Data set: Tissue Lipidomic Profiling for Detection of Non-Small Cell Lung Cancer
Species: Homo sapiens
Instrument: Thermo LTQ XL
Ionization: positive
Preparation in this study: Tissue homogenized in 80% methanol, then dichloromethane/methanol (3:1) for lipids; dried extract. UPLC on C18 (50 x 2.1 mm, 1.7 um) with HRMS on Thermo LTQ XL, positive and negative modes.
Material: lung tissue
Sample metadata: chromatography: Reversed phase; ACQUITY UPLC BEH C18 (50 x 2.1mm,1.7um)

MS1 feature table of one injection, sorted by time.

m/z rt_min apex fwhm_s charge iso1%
708.4782 1.91 7.5e5 11 - -
457.2882 1.93 1.1e6 7 - -
704.5404 1.93 8.5e5 11 - -
602.4627 1.95 4.6e6 16 1 50
786.5271 1.95 3.9e6 44 1 48
786.4900 1.95 3.7e6 42 - -
546.4364 1.95 2.2e6 16 1 34
397.3464 1.95 9.2e5 21 - -
591.3849 1.95 8.0e5 20 - -
562.4231 1.95 7.7e5 7 - -
901.6300 1.95 7.5e5 7 2 123
574.3502 1.95 7.4e5 10 - -
497.3990 1.95 7.2e5 29 - -
854.5531 1.97 7.2e6 56 - -
880.5158 1.97 2.3e6 33 1 48
853.5407 1.97 1.6e6 57 - -
858.1004 1.97 1.4e6 12 - -
577.7437 1.97 1.2e6 12 3 80
592.4199 1.97 1.2e6 9 3 82
768.4795 1.97 1.2e6 57 - -
869.5350 1.97 1.1e6 54 - -
680.4282 1.97 9.9e5 15 - -
500.3934 1.97 7.1e5 13 - -
873.5673 1.99 4.5e6 65 - -
409.3310 1.99 3.7e6 12 1 33
399.3255 1.99 2.7e6 15 1 28
879.6107 1.99 1.5e6 10 2 75
563.0685 1.99 1.2e6 11 3 115
617.4002 1.99 1.0e6 30 - -
607.0948 1.99 8.8e5 8 3 79
592.3970 2.01 4.5e6 16 1 36
328.3207 2.01 4.1e6 16 - -
514.4100 2.01 2.3e6 18 1 38
636.4607 2.01 1.5e6 17 - -
836.0873 2.01 1.5e6 12 2 91
534.0525 2.01 1.0e6 10 - -
130.1590 2.01 6.7e5 13 - -
814.0743 2.03 2.2e6 11 - -
516.4408 2.03 1.9e6 12 1 32
628.1944 2.03 1.1e6 9 - -
